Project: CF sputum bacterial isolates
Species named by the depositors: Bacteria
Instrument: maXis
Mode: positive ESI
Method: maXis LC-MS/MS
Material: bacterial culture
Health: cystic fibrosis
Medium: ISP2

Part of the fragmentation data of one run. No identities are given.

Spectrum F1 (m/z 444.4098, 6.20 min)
{"mz": [382.384, 382.359, 363.249, 358.950, 357.655, 356.891, 352.018, 340.374, 338.338, 287.116, 238.026, 216.076, 190.141, 179.078], "h": [0.65, 0.69, 0.47, 0.46, 0.43, 0.43, 0.42, 0.46, 1.00, 0.49, 0.39, 0.44, 0.46, 0.42]}

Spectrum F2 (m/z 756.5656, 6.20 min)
{"mz": [617.583, 573.472, 573.400, 552.521, 478.318, 434.918, 399.233, 357.350, 356.367, 227.947, 206.055, 184.068, 146.971, 87.061], "h": [0.06, 0.08, 0.06, 0.06, 0.06, 0.06, 0.06, 0.06, 0.06, 0.06, 0.06, 1.00, 0.15, 0.07]}

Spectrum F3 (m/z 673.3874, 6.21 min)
{"mz": [673.378, 670.475, 504.910, 415.238, 388.240, 383.297, 378.323, 315.105, 312.323, 274.292, 269.199, 248.066, 211.060, 165.124], "h": [1.00, 0.31, 0.26, 0.28, 0.26, 0.27, 0.52, 0.28, 0.26, 0.29, 0.27, 0.30, 0.33, 0.25]}

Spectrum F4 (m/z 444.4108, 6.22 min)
{"mz": [426.389, 384.386, 383.372, 382.365, 353.038, 340.211, 339.338, 338.337, 294.313, 266.006, 265.944, 211.167, 184.159, 181.019], "h": [0.24, 0.19, 0.27, 0.37, 0.17, 0.14, 0.83, 1.00, 0.15, 0.14, 0.15, 0.16, 0.15, 0.16]}

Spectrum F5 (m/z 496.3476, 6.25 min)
{"mz": [494.410, 478.743, 376.178, 373.017, 353.302, 270.100, 220.133, 204.134, 185.069, 184.067, 169.942, 146.060, 104.099, 64.920], "h": [0.24, 0.28, 0.28, 0.23, 0.37, 0.23, 0.24, 0.23, 0.25, 1.00, 0.28, 0.22, 0.60, 0.28]}

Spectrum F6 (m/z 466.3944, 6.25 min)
{"mz": [397.416, 392.241, 360.860, 357.143, 353.251, 325.281, 321.135, 232.912, 230.964, 199.030, 157.114, 149.089, 133.054, 118.061], "h": [0.75, 0.83, 0.67, 0.67, 0.71, 0.72, 0.63, 0.84, 1.00, 0.72, 0.66, 0.87, 0.61, 0.75]}

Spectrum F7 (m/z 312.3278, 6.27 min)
{"mz": [312.324, 241.761, 202.016, 185.080, 182.182, 159.060, 135.037, 127.032, 117.923, 107.042, 99.036, 71.918, 58.998, 55.902], "h": [1.00, 0.32, 0.39, 0.31, 0.28, 0.32, 0.37, 0.33, 0.35, 0.39, 0.34, 0.38, 0.34, 0.29]}

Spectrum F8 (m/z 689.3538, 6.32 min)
{"mz": [549.802, 537.265, 499.795, 480.581, 414.095, 391.163, 378.330, 376.242, 371.244, 321.071, 313.054, 287.121, 223.955, 115.993], "h": [0.67, 0.64, 0.67, 0.65, 0.65, 0.63, 0.74, 1.00, 0.79, 0.84, 0.62, 0.86, 0.67, 0.83]}

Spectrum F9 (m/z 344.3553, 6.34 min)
{"mz": [327.354, 327.070, 313.198, 312.315, 231.254, 227.092, 212.232, 209.082, 208.849, 205.045, 195.031, 153.045, 106.078, 104.053], "h": [0.54, 0.47, 0.45, 0.41, 0.54, 0.41, 0.44, 0.61, 0.55, 0.48, 0.44, 0.45, 1.00, 0.65]}

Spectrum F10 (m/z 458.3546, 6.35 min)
{"mz": [440.900, 423.175, 410.236, 343.261, 342.258, 337.361, 329.215, 287.200, 286.196, 247.956, 230.132, 227.758, 111.112, 104.995], "h": [0.14, 0.14, 0.10, 0.12, 0.42, 0.13, 0.12, 0.30, 1.00, 0.12, 0.36, 0.15, 0.11, 0.11]}

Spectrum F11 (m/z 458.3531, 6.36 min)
{"mz": [456.285, 413.100, 348.162, 346.221, 343.264, 342.261, 288.033, 287.203, 286.197, 284.297, 231.137, 230.134, 226.047, 116.940], "h": [0.10, 0.10, 0.11, 0.15, 0.21, 0.68, 0.10, 0.17, 1.00, 0.12, 0.14, 0.27, 0.11, 0.11]}

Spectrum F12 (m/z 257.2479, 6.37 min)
{"mz": [240.140, 221.962, 191.020, 188.059, 186.054, 179.907, 176.074, 175.056, 174.044, 147.060, 146.055, 146.039, 144.134, 136.011], "h": [0.27, 0.23, 0.32, 0.27, 0.26, 0.30, 0.32, 1.00, 0.30, 0.28, 0.29, 0.23, 0.33, 0.29]}

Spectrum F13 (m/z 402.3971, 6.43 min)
{"mz": [402.391, 400.375, 387.141, 341.356, 340.357, 340.218, 339.223, 338.342, 319.190, 296.329, 283.254, 232.130, 153.058, 117.082], "h": [0.87, 0.21, 0.21, 0.31, 1.00, 0.20, 0.19, 0.27, 0.16, 0.16, 0.26, 0.19, 0.18, 0.15]}

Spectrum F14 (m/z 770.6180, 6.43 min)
{"mz": [726.443, 601.519, 584.824, 550.177, 525.804, 478.322, 443.298, 380.347, 371.161, 229.001, 185.076, 184.067, 164.002, 127.141], "h": [0.10, 0.11, 0.09, 0.10, 0.09, 0.09, 0.09, 0.09, 0.11, 0.11, 0.09, 1.00, 0.18, 0.09]}

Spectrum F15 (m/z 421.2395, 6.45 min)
{"mz": [419.273, 419.171, 357.245, 328.945, 321.141, 313.202, 275.157, 222.054, 221.049, 203.041, 164.986, 147.976, 146.974, 141.082], "h": [0.42, 0.40, 0.20, 0.28, 0.89, 0.23, 0.21, 0.24, 0.94, 0.48, 0.26, 0.33, 1.00, 0.40]}

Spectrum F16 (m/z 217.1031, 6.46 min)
{"mz": [204.129, 203.124, 202.116, 200.127, 198.111, 175.105, 166.888, 160.106, 155.994, 135.135, 133.068, 118.044, 116.055, 100.987], "h": [0.30, 0.36, 1.00, 0.27, 0.31, 0.39, 0.28, 0.24, 0.29, 0.24, 0.36, 0.26, 0.36, 0.37]}

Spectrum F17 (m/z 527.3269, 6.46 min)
{"mz": [527.320, 474.075, 459.338, 451.487, 421.235, 381.256, 364.908, 358.186, 357.187, 335.199, 256.258, 254.139, 228.228, 100.967], "h": [0.62, 0.30, 0.32, 0.28, 0.31, 1.00, 0.28, 0.31, 0.31, 0.28, 0.42, 0.35, 0.34, 0.30]}

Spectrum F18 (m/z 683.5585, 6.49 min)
{"mz": [532.274, 500.227, 487.191, 434.213, 426.310, 413.258, 399.688, 396.667, 366.137, 353.316, 353.264, 352.011, 147.096, 98.061], "h": [0.21, 0.20, 0.18, 0.18, 0.16, 0.17, 0.17, 0.16, 0.16, 0.20, 1.00, 0.18, 0.16, 0.19]}

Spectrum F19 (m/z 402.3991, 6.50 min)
{"mz": [400.373, 387.150, 385.380, 384.370, 352.239, 342.362, 341.357, 340.354, 339.220, 338.342, 320.189, 222.092, 186.005, 150.102], "h": [0.18, 0.29, 0.24, 0.19, 0.19, 0.18, 0.26, 1.00, 0.17, 0.19, 0.21, 0.16, 0.17, 0.17]}

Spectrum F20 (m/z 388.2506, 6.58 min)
{"mz": [386.396, 386.290, 377.152, 370.880, 325.359, 324.358, 268.863, 246.908, 199.168, 170.185, 149.014, 124.994, 97.096, 49.911], "h": [1.00, 0.42, 0.49, 0.44, 0.55, 0.47, 0.42, 0.47, 0.42, 0.43, 0.44, 0.71, 0.60, 0.44]}

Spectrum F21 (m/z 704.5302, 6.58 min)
{"mz": [702.404, 701.395, 565.561, 565.490, 563.503, 444.840, 378.281, 365.147, 339.166, 326.267, 286.940, 233.225, 184.066, 165.163], "h": [0.52, 0.39, 0.33, 0.34, 1.00, 0.34, 0.34, 0.38, 0.33, 0.33, 0.42, 0.38, 0.58, 0.35]}

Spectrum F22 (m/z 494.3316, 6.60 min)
{"mz": [481.817, 481.336, 451.161, 354.303, 353.303, 322.310, 288.925, 239.235, 222.938, 207.967, 202.115, 181.152, 109.093, 98.944], "h": [0.28, 0.35, 0.36, 0.41, 1.00, 0.31, 0.38, 0.28, 0.28, 0.32, 0.30, 0.32, 0.29, 0.28]}

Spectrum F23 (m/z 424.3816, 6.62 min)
{"mz": [422.183, 405.156, 383.294, 343.190, 331.210, 264.260, 253.134, 232.124, 198.969, 198.209, 176.098, 157.117, 135.047, 99.980], "h": [0.54, 1.00, 0.60, 0.57, 0.53, 0.54, 0.63, 0.59, 0.61, 0.56, 0.73, 0.71, 0.52, 0.84]}

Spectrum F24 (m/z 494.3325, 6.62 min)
{"mz": [491.306, 452.096, 364.179, 354.303, 353.345, 353.301, 335.290, 322.307, 216.055, 179.059, 144.069, 140.059, 124.010, 109.100], "h": [0.29, 0.26, 0.25, 0.31, 0.24, 1.00, 0.24, 0.50, 0.28, 0.24, 0.27, 0.40, 0.24, 0.26]}

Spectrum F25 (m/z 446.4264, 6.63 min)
{"mz": [443.327, 411.040, 385.385, 384.380, 373.321, 370.092, 349.228, 341.352, 340.353, 300.283, 288.844, 264.263, 234.918, 217.195], "h": [0.65, 0.37, 1.00, 0.59, 0.41, 0.42, 0.37, 0.57, 0.90, 0.39, 0.35, 0.38, 0.35, 0.45]}

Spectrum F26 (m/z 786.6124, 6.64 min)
{"mz": [783.574, 782.572, 726.502, 721.411, 606.548, 605.551, 604.537, 603.539, 520.362, 424.375, 339.286, 185.069, 184.068, 105.945], "h": [0.05, 0.05, 0.06, 0.05, 0.07, 0.37, 0.07, 0.05, 0.05, 0.07, 0.10, 0.08, 1.00, 0.05]}

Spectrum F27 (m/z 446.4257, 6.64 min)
{"mz": [428.394, 385.389, 384.382, 355.788, 341.356, 340.349, 326.654, 296.328, 271.211, 267.153, 265.154, 213.970, 132.099, 116.158], "h": [0.13, 0.37, 1.00, 0.14, 0.32, 0.45, 0.16, 0.15, 0.16, 0.14, 0.15, 0.13, 0.29, 0.13]}

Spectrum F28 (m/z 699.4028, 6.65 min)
{"mz": [699.393, 654.759, 503.242, 407.273, 394.811, 388.237, 380.203, 369.319, 339.211, 265.238, 219.167, 204.186, 179.134, 153.044], "h": [1.00, 0.15, 0.15, 0.37, 0.13, 0.13, 0.13, 0.14, 0.13, 0.14, 0.13, 0.16, 0.18, 0.15]}

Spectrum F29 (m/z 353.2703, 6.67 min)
{"mz": [304.136, 288.966, 283.878, 277.836, 258.138, 242.102, 194.129, 173.069, 169.028, 156.940, 153.122, 148.109, 147.026, 104.938], "h": [1.00, 0.94, 0.89, 0.71, 0.64, 0.79, 0.80, 0.59, 0.85, 0.67, 0.83, 0.80, 0.83, 0.73]}

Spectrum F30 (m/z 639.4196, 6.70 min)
{"mz": [626.748, 582.254, 581.243, 573.175, 525.170, 516.189, 367.161, 327.337, 325.227, 316.673, 313.213, 307.685, 305.215, 191.017], "h": [0.42, 0.69, 1.00, 0.39, 0.54, 0.39, 0.43, 0.38, 0.41, 0.38, 0.38, 0.39, 0.48, 0.44]}
